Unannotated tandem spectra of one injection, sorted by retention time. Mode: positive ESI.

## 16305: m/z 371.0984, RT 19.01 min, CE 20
45.034 33
46.036 51
53.038 29
55.053 56
73.046 25
165.092 100
222.938 23
227.127 13
248.989 33
266.997 58
271.119 29
285.010 78
355.064 39
357.045 28

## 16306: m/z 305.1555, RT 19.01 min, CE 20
52.098 9
55.056 38
58.066 53
71.071 41
91.053 45
144.648 9
180.702 9
212.238 65
213.238 54
256.644 9
282.150 9
305.154 100

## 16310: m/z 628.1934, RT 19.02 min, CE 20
73.047 8
147.063 12
149.043 8
207.031 31
208.031 11
223.064 20
225.059 13
266.999 47
281.050 76
283.052 29
297.082 14
341.015 15
342.019 17
355.067 42
357.071 8
371.100 100
372.101 25
445.119 26

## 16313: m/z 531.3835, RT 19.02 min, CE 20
47.036 2
59.048 9
78.006 2
89.989 2
192.800 2
253.736 2
424.391 8
456.221 7
460.556 6
464.387 5
531.384 100

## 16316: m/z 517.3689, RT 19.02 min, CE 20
60.042 27
76.077 68
158.988 7
159.063 30
184.237 6
197.189 27
281.096 24
372.377 6
406.326 26
412.022 6
431.465 6
475.394 16
497.813 6
517.370 100

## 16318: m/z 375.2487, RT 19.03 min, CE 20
208.093 1
211.001 1
241.192 4
249.113 2
260.130 1
360.150 1
373.659 3
375.249 100

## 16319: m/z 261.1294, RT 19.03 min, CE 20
101.130 4
134.078 4
134.927 4
221.802 4
261.130 100

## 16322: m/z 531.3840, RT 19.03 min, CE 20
60.044 18
251.136 11
421.346 3
485.351 8
511.270 8
531.383 100

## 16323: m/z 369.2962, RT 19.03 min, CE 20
41.038 80
45.015 20
45.057 27
46.065 25
55.016 20
57.070 29
61.040 16
69.033 15
72.079 20
73.045 20
81.069 34
147.119 17
175.149 20
206.993 40
243.249 13
250.968 9
355.068 24
369.296 100

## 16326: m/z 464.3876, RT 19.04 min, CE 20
60.046 2
165.091 2
347.251 1
396.282 1
464.388 100

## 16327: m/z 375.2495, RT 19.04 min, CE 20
93.070 6
177.112 4
207.207 3
252.968 4
272.772 1
303.141 5
324.164 1
336.989 1
375.249 100

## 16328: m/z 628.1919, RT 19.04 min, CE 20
73.046 14
149.136 14
207.032 40
223.066 35
224.063 24
266.997 51
281.050 31
282.049 18
283.047 16
286.009 30
297.082 33
341.018 22
355.071 43
356.066 21
371.099 100
372.101 18
373.095 21
429.090 16

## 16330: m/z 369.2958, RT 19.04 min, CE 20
41.042 11
43.018 14
43.053 11
55.053 15
57.068 16
57.075 17
60.081 12
73.047 21
145.099 11
161.132 11
163.146 13
165.092 11
189.164 15
266.993 10
285.009 11
287.270 10
313.316 14
369.298 100

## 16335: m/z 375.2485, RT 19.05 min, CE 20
45.033 5
52.999 3
102.092 3
200.100 2
245.114 3
249.111 4
282.350 4
283.990 1
345.241 3
375.249 100

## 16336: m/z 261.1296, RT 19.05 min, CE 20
45.034 45
65.939 8
76.989 8
261.127 100

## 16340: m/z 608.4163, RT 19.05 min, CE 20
46.066 19
161.134 30
224.027 30
239.151 23
309.274 42
341.213 61
414.362 19
437.861 6
565.321 17
566.421 26
592.434 24
606.435 30
606.577 23
608.417 100

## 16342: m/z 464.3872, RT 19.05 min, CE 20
46.064 2
52.997 1
71.086 1
74.095 2
156.077 1
195.010 1
217.117 2
284.120 1
303.093 2
306.092 1
368.812 1
377.190 1
464.388 100

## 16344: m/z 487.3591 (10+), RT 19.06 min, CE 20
46.065 55
46.074 9
55.054 10
60.044 7
75.026 8
85.102 8
96.922 8
158.135 18
176.146 18
177.114 8
266.283 8
289.192 8
424.394 44
424.688 7
425.399 22
442.404 31
443.406 18
487.358 100

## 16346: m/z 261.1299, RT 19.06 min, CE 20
92.935 100
101.117 100

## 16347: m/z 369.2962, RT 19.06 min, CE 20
41.038 51
43.054 65
54.008 18
55.054 65
61.411 12
63.289 5
69.070 23
95.081 41
105.504 5
111.656 5
161.130 19
175.147 28
228.020 6
229.194 17
369.293 100

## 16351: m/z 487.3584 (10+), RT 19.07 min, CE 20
43.054 17
46.065 81
46.077 11
75.026 22
116.050 21
156.120 12
158.136 17
176.149 10
424.393 67
424.421 17
425.396 80
426.362 16
442.406 73
443.411 12
444.400 11
444.418 12
483.528 10
487.360 100

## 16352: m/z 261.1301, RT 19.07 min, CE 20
47.997 4
146.100 17
174.187 17
232.106 4
242.194 4
249.294 4
261.131 100

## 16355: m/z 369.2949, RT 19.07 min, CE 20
45.454 7
55.055 27
57.070 15
81.070 23
82.073 21
102.090 9
119.059 17
119.084 9
135.117 40
165.095 13
171.044 11
203.482 7
216.182 8
231.207 17
234.230 27
259.242 15
301.287 13
369.295 100

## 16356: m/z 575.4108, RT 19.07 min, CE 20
45.034 9
131.962 4
173.132 11
175.180 2
277.921 2
298.273 6
393.206 4
420.005 2
424.674 3
425.401 8
473.102 6
573.365 6
573.391 11
573.442 11
573.486 3
575.413 100

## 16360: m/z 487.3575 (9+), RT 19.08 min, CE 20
43.058 9
46.065 22
138.128 5
158.135 20
159.140 5
176.151 11
408.365 7
424.396 77
425.396 15
442.406 18
443.409 17
444.405 8
487.360 100
489.306 6
489.342 19
489.425 6
490.312 7
490.336 8

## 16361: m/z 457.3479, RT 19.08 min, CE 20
165.124 24
259.157 16
277.193 15
359.935 5
414.048 5
457.346 100

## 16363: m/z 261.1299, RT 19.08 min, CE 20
56.021 59
169.240 9
192.645 9
206.929 9
235.398 9
261.130 100

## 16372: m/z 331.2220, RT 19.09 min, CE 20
60.871 45
113.553 45
114.361 45
162.923 45
248.402 45
331.219 100

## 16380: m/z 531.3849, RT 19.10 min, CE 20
60.044 20
61.985 16
107.890 3
389.267 8
407.069 12
461.848 3
464.508 4
465.395 16
473.273 9
531.383 100

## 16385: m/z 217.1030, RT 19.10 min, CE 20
43.054 100
131.459 19
204.902 19
207.368 19

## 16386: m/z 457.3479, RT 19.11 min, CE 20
43.055 16
45.034 14
175.131 14
315.181 9
316.185 11
426.816 10
457.349 100

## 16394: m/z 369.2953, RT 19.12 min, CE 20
45.193 15
47.003 15
55.054 94
57.068 61
57.078 52
67.054 87
69.069 74
92.200 15
119.085 100
147.118 68
159.120 68
160.867 47
177.164 79
205.354 15
227.128 61
236.058 26
282.305 65

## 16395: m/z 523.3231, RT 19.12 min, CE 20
43.017 58
45.033 47
57.069 61
149.125 36
238.121 10
243.122 41
322.215 22
361.335 52
457.351 30
464.307 44
464.384 34
465.387 30
476.185 10
507.581 10
521.338 25
521.452 26
523.323 100

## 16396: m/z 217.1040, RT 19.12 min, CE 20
67.467 10
108.731 10
113.626 10
188.701 10
211.883 10
217.104 100

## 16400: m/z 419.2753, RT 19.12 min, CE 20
46.065 5
114.063 6
293.136 3
373.375 1
388.734 1
391.260 3
419.274 100

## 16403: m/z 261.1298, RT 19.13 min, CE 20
55.933 24
261.128 100

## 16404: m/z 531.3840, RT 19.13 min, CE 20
60.044 20
68.057 3
119.084 15
241.727 3
253.201 10
315.881 3
384.019 3
393.016 13
464.388 14
529.367 8
531.383 100

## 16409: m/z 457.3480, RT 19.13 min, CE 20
177.111 16
381.160 2
415.388 8
457.348 100

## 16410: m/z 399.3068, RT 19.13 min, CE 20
46.067 43
60.064 5
159.082 1
233.949 1
267.083 7
275.883 1
289.107 1
297.277 9
298.037 6
320.127 5
321.239 1
351.190 8
399.306 100

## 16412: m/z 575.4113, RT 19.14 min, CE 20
122.068 3
126.167 3
135.091 11
136.047 12
177.122 22
195.129 16
219.064 15
250.111 19
415.446 3
433.328 13
464.385 8
529.383 10
530.438 9
556.540 10
573.429 12
575.410 100

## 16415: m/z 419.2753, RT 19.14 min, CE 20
58.072 7
117.068 5
293.135 3
419.274 100

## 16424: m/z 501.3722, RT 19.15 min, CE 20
59.061 16
59.987 8
60.080 13
424.399 17
492.322 3
501.374 100

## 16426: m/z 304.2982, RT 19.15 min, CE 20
57.070 22
58.066 35
91.053 47
95.954 5
212.237 29
212.255 8
213.240 8
243.247 5
304.301 100

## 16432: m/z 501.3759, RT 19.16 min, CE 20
46.064 12
53.040 18
59.060 30
60.043 15
74.097 11
291.157 8
303.890 3
313.327 13
455.426 6
456.829 3
483.020 3
485.343 7
501.375 100

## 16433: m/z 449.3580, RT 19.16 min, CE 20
46.063 28
69.069 11
100.094 6
244.083 24
392.199 32
449.359 100

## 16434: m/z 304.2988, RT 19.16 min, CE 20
41.040 23
149.067 5
212.236 55
229.146 5
304.301 100

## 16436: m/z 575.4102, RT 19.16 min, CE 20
60.045 13
195.072 2
203.063 10
412.038 3
433.695 2
452.376 10
465.390 6
484.569 2
496.915 2
513.365 11
575.411 100

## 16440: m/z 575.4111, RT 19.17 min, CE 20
100.969 9
136.049 16
305.182 13
306.202 12
313.269 13
336.205 7
551.259 4
573.396 5
575.413 100

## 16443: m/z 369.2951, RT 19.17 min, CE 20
43.055 29
44.050 21
45.034 13
55.054 12
57.068 8
71.084 17
109.101 16
133.086 11
135.117 9
147.116 26
161.134 11
173.083 12
184.073 15
208.963 11
227.123 10
282.279 8
369.297 100

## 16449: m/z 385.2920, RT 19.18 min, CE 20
43.034 4
46.064 6
55.055 13
74.096 16
321.321 11
324.326 8
338.339 5
339.345 11
367.340 13
385.290 100

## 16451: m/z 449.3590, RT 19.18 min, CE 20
45.035 32
89.057 38
244.078 31
264.061 19
449.357 100

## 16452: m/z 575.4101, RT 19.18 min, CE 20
46.064 17
72.045 3
115.927 3
192.032 3
240.255 3
255.233 13
333.165 12
417.741 11
452.297 9
454.556 9
469.527 3
482.026 3
573.393 13
573.414 13
573.434 6
575.409 100

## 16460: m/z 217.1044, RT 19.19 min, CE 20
77.038 100

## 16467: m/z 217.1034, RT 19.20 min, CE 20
41.037 100
66.687 17
138.285 17
217.105 73

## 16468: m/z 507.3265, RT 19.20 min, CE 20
58.064 24
206.080 4
260.729 4
301.724 4
310.283 15
337.192 18
342.159 4
432.233 13
507.324 100

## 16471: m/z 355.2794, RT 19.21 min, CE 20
46.064 26
58.065 67
184.071 22
203.242 4
244.907 4
293.218 4
296.294 10
355.281 100

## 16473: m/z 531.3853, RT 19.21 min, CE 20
60.044 6
196.237 2
314.686 6
332.173 6
356.034 2
431.354 7
531.382 100

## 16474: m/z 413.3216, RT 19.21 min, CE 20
45.033 13
46.064 18
46.076 11
59.991 11
142.937 48
172.113 9
217.083 7
271.150 13
364.731 2
382.203 5
413.321 100

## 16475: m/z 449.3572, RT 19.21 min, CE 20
60.080 42
149.018 37
431.376 24
449.356 100

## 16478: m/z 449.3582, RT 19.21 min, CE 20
45.033 13
127.121 12
167.035 14
243.072 14
337.231 11
343.169 7
420.336 17
449.357 100

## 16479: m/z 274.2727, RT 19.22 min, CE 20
41.039 22
42.033 16
43.054 12
44.049 14
44.058 24
45.034 13
53.039 22
70.064 18
88.076 14
106.084 18
199.059 14
230.249 15
255.246 13
257.264 18
274.271 100

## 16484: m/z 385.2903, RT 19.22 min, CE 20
71.086 17
143.005 10
168.136 3
287.154 9
338.351 10
363.148 11
385.291 100

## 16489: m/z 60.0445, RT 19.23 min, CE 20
44.033 100
45.642 15
54.985 15

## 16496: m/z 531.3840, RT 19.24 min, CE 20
57.069 13
183.215 2
298.227 7
359.202 9
442.370 3
464.385 6
491.827 2
496.943 2
529.505 4
531.386 100

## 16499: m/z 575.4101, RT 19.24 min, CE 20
266.284 6
269.249 9
298.273 8
370.363 9
455.336 11
476.332 6
528.659 2
573.396 11
575.409 100

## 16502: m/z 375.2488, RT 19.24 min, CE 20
53.925 2
88.076 3
104.924 1
171.075 3
250.037 1
333.225 2
375.250 100

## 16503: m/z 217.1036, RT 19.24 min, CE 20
189.112 35
190.060 100

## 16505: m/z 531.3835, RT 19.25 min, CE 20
61.042 9
178.837 2
199.027 7
247.071 2
269.305 2
275.969 2
349.181 10
381.884 2
395.206 2
419.246 6
468.285 5
485.344 5
529.367 6
531.384 100

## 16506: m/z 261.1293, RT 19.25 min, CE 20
46.064 14
61.040 21
67.054 22
173.093 4
261.131 100

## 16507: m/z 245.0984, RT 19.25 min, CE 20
41.040 71
71.085 64
106.065 61
245.101 100

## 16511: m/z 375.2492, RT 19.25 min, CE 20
46.066 5
55.056 4
58.073 3
241.236 5
249.110 5
375.249 100

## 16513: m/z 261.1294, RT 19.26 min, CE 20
57.051 55
104.066 8
157.985 19
261.128 100

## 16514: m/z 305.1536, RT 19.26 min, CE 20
47.037 3
58.064 18
91.054 14
103.297 3
122.363 10
150.090 14
169.725 3
205.886 3
305.156 100

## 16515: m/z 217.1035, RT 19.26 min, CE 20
86.115 23
136.524 23
203.140 100
217.106 67

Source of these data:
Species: Homo sapiens
Instrument: Bruker TIMS tof MS
Extract: FASP residue (concentrate)
Material: urine
Run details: chromatography: Reversed phase; Bruker Intensity Solo 1.8 C18-2 (2.1 × 100 mm 1.8 μm 90 Å)
Study: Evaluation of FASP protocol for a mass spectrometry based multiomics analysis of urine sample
